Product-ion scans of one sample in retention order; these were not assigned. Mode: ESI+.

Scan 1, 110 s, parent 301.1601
ProductMz Relative
===================
111.067   8
125.069   3
130.061   3
136.058   4
138.077   5
146.067   5
163.074   22
164.079   4
165.089   100
181.112   5
187.084   3
195.096   12
209.113   7
211.079   9
212.091   5
235.086   6
237.106   5
239.078   9
245.040   5
247.093   4
255.117   8
265.111   3
283.117   17
284.107   4
299.166   4

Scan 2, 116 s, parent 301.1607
ProductMz Relative
===================
95.085    3
130.061   5
136.056   5
138.080   4
151.067   3
157.075   5
163.076   29
165.090   100
166.092   5
176.980   3
177.082   6
180.039   3
185.069   8
195.121   4
211.089   11
212.109   3
239.098   5
241.141   5
247.083   5
255.107   4
256.121   6
282.123   8
283.112   10

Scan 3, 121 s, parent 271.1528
ProductMz Relative
===================
97.057    6
98.074    5
129.059   7
135.045   7
136.065   5
137.080   5
148.128   5
156.033   5
163.072   9
165.093   100
166.091   8
172.055   6
183.152   7
207.045   5
211.144   42
212.159   10
218.142   7
223.127   5
232.077   5
248.129   11
253.103   6
255.057   6
257.129   11
267.098   8
271.154   7

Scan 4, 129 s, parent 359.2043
ProductMz Relative
===================
99.081    5
157.087   17
163.071   10
165.083   9
177.088   100
178.090   8
181.131   7
209.113   5
211.055   8
253.137   7
263.108   10
265.111   5
291.084   6
319.087   9
357.251   6
359.205   19

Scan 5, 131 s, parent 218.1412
ProductMz Relative
===================
99.026    5
103.056   6
108.062   8
115.109   4
118.063   11
123.062   9
130.065   8
131.060   5
133.052   16
135.096   5
147.050   4
150.080   100
151.070   9
157.076   7
162.081   16
202.075   5

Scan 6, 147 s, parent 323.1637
ProductMz Relative
===================
97.061    10
120.049   9
124.992   21
127.007   9
143.006   41
148.068   17
159.028   10
161.014   68
163.067   10
173.050   8
177.050   9
179.024   100
191.057   15
209.072   22
211.071   27
212.074   11
221.098   9
222.106   81
229.075   60
230.092   12
233.064   8
241.077   16
243.035   8
245.068   9
247.085   21
259.082   32
263.135   8
277.093   35

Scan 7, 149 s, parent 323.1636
ProductMz Relative
===================
99.083    5
124.992   29
143.003   47
144.011   5
145.022   7
159.042   11
161.017   61
163.032   6
173.049   12
177.045   7
179.024   100
180.024   7
183.015   5
191.058   15
197.035   7
209.072   24
211.068   24
222.103   72
223.097   6
224.111   6
229.076   46
230.084   6
241.077   14
247.086   28
259.089   49
260.093   5
277.096   40
278.099   6

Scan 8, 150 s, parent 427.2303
ProductMz Relative
===================
161.015   4
179.026   6
222.104   36
225.112   100
226.115   11
229.076   5
247.085   4
259.088   4
277.098   4
327.111   11
345.124   7

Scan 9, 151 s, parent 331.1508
ProductMz Relative
===================
159.009   6
163.074   100
164.071   4
165.085   10
177.089   8
179.023   4
185.121   5
195.100   6
201.055   3
207.028   15
225.022   4
225.107   7
227.039   11
228.043   4
229.091   4
230.090   4
239.127   8
243.034   8
245.049   29
246.052   4
257.049   3
263.053   4
273.073   7
275.060   21
276.065   6
329.193   6

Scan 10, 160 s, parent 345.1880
ProductMz Relative
===================
163.074   100
164.077   4
165.090   3
177.089   24
209.117   11
239.127   9
285.166   3

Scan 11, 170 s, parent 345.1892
ProductMz Relative
===================
102.091   6
123.092   6
137.011   5
142.072   6
148.995   5
150.082   5
151.070   7
158.041   6
163.073   90
164.086   6
177.089   100
204.040   7
218.062   15
233.069   6
239.130   8
247.099   5
253.142   9
254.995   6
261.117   6
268.119   7
285.180   6
299.127   5
314.155   8
327.298   9
328.302   6
335.140   9
336.147   8
343.216   7

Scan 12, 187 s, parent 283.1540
ProductMz Relative
===================
94.034    6
96.056    15
123.073   5
131.094   7
136.065   11
150.081   5
163.069   12
165.093   8
176.060   7
177.088   100
178.089   10
183.146   8
197.114   6
221.107   6
251.124   5
254.117   5

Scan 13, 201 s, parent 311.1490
ProductMz Relative
===================
111.067   7
121.094   5
133.101   8
135.117   4
157.109   5
163.076   16
165.090   11
177.090   16
179.031   5
207.094   8
209.115   7
234.146   10
311.150   100

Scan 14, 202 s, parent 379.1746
ProductMz Relative
===================
95.085    10
97.099    7
100.040   14
102.092   55
103.095   12
107.085   6
112.043   11
114.097   7
138.092   11
140.072   5
145.103   5
154.092   19
161.133   19
163.077   5
165.108   5
168.094   5
177.089   27
178.082   5
201.124   80
202.134   6
207.097   5
243.134   21
282.249   11
283.134   6
293.133   10
341.111   9
365.116   8
379.177   100

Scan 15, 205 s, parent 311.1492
ProductMz Relative
===================
97.102    4
119.093   7
121.067   3
123.057   4
161.002   7
163.071   13
164.080   4
165.093   22
177.091   29
178.085   5
185.069   5
207.084   6
208.137   3
237.100   6
239.126   4
240.119   5
298.041   11
309.157   3
311.150   100

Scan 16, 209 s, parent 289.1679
ProductMz Relative
===================
99.080    100
107.039   7
113.062   8
129.069   7
139.104   8
143.003   10
161.015   8
185.122   25
186.112   7
203.082   6
216.094   8
253.159   10
271.159   89
272.155   34
273.151   6
277.089   8

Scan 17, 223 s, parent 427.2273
ProductMz Relative
===================
109.063   5
113.064   5
124.990   9
133.101   4
143.002   8
161.012   9
163.151   4
177.091   7
179.024   11
208.065   5
227.060   4
235.111   4
237.104   5
243.118   8
253.139   8
273.121   4
288.156   4
290.132   7
297.103   4
311.158   8
315.098   4
327.104   7
344.673   4
357.149   4
395.134   10
401.182   4
413.150   6
427.229   100

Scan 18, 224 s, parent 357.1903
ProductMz Relative
===================
99.083    9
100.045   6
109.065   54
117.052   10
124.988   6
127.077   41
142.999   10
157.085   6
161.010   10
163.073   10
165.095   15
177.085   14
179.027   8
185.116   13
207.088   8
243.113   7
246.121   6
251.199   9
252.236   7
253.141   100
254.145   23
257.140   10
271.153   55
272.152   22
280.231   8
321.230   7
339.189   10
340.203   11

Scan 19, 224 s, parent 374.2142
ProductMz Relative
===================
99.081    24
100.041   17
102.091   54
103.102   8
105.078   12
109.064   16
117.051   8
127.069   21
137.116   8
148.066   11
160.046   11
163.077   10
177.085   9
201.122   27
253.143   84
254.150   9
270.244   95
271.154   100
271.241   21
272.164   21
279.058   8
286.212   9
290.128   9
305.232   8
310.287   11
319.238   11
339.190   30
372.278   13

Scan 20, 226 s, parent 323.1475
ProductMz Relative
===================
89.036    8
142.995   8
159.113   5
163.072   60
164.082   8
165.083   19
171.015   11
177.092   100
178.093   9
179.023   6
195.106   7
207.097   28
209.114   8
221.120   5
239.132   15
247.090   7
261.106   5
263.089   8
265.035   6
283.087   5
299.061   6
323.148   15

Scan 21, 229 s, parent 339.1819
ProductMz Relative
===================
91.056    9
100.038   10
102.090   25
127.075   11
143.079   6
147.090   6
163.071   54
164.067   10
165.083   18
177.090   100
178.097   13
201.120   20
207.100   34
209.111   22
211.123   9
223.130   9
239.130   13
240.231   25
253.141   11
256.223   8
269.117   7
279.108   8
283.154   8
309.093   6
319.215   6
321.071   6
322.057   7
337.060   8

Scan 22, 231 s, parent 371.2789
ProductMz Relative
===================
99.080    24
100.044   10
102.088   15
109.070   9
127.074   18
163.072   16
177.082   20
185.119   26
201.047   9
201.118   15
229.095   11
239.120   8
253.143   93
268.123   8
270.243   43
271.153   100
272.158   12
275.081   9
291.194   8
293.138   12
297.038   9
305.212   8
309.081   17
310.101   8
319.236   9
337.065   18
339.181   22
340.182   8

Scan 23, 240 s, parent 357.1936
ProductMz Relative
===================
99.081    52
100.092   4
102.094   4
109.067   100
110.066   7
117.087   5
123.084   6
127.076   75
128.075   4
135.116   4
161.005   5
163.077   5
177.093   10
179.023   6
185.118   86
186.120   14
201.124   6
212.172   5
247.063   5
252.237   4
253.144   86
254.146   14
255.139   4
271.155   83
272.156   15
319.231   4
339.189   9
340.185   5

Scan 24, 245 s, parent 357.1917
ProductMz Relative
===================
93.066    4
99.079    32
102.088   11
107.083   11
117.056   10
127.072   4
135.116   6
143.003   5
161.017   6
165.097   4
177.087   10
179.021   9
183.128   4
185.113   5
201.122   6
240.221   6
253.146   90
254.146   24
257.139   9
260.123   4
264.172   7
266.144   5
271.154   100
272.156   22
273.174   6
294.234   6
319.235   4
339.173   9

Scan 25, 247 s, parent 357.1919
ProductMz Relative
===================
87.044    4
95.087    5
99.080    37
100.084   6
102.089   5
105.065   8
112.038   5
124.991   4
125.085   5
137.090   4
177.093   6
179.028   11
185.122   6
197.054   6
201.131   4
207.094   5
240.233   6
253.145   96
254.148   17
255.156   5
257.141   7
271.154   100
272.152   23
294.252   5
305.226   5
319.233   7
339.195   10
354.169   4

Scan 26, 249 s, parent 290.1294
ProductMz Relative
===================
99.080    31
124.993   26
143.001   38
161.014   37
165.010   8
179.024   100
180.026   5
183.012   4
185.117   43
186.126   9
197.032   12
205.058   6
211.054   4
223.085   5
227.196   7
229.084   5
242.167   4
245.071   6
247.076   9
253.147   13
254.152   9
259.084   5
279.101   6

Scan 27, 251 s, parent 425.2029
ProductMz Relative
===================
124.992   22
143.004   32
161.013   36
179.023   73
185.119   13
213.089   11
227.059   8
229.066   8
241.081   10
245.071   10
247.105   36
253.148   14
259.087   27
279.092   22
290.130   100
291.134   9
297.102   45
298.107   8
309.100   26
310.105   8
315.112   13
327.113   82
328.118   13
345.122   21
395.139   98
396.138   24
413.149   31
414.152   8

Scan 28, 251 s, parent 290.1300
ProductMz Relative
===================
93.068    9
99.078    29
105.071   9
109.101   10
124.989   33
143.001   58
161.012   61
162.023   6
177.079   6
179.022   100
180.027   16
185.121   67
186.119   17
187.126   10
197.041   8
211.050   6
223.054   7
226.213   6
227.202   20
229.066   14
242.245   10
243.260   12
247.078   12
253.151   16
254.154   8
259.083   14
265.092   14
279.090   9

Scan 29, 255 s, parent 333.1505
ProductMz Relative
===================
91.056    6
142.997   9
161.009   16
163.075   44
164.084   8
177.088   100
178.090   9
179.021   22
179.094   14
193.087   8
207.104   52
208.101   6
209.117   43
210.103   6
219.055   8
226.213   11
229.066   7
237.107   6
239.128   81
253.147   10
270.248   69
271.247   15
277.083   8
293.139   11
325.144   8
327.122   13
329.230   7
331.214   16

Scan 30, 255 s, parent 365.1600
ProductMz Relative
===================
100.034   8
102.091   21
103.098   4
138.093   8
161.012   4
163.068   7
171.116   5
177.095   25
183.132   4
197.139   7
201.128   21
207.100   18
231.096   5
239.121   7
240.224   7
245.072   4
266.254   8
270.246   7
271.162   7
283.143   9
294.248   21
295.256   12
308.259   11
319.237   8
323.154   6
357.201   4
363.185   10
365.158   100

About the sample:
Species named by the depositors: Actinomyces
Mass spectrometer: micrOTOF-Q II
Study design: Marine actinomycete strains were grown alone and in co-culture, with lomovitacin-C and lymphostin standards and media controls, to study antibiotic production by microbial interactions. Runs were acquired on a micrOTOF-Q II.
Treatment: monoculture
Project: Marine Actinos including LomC and Lym standards
Repository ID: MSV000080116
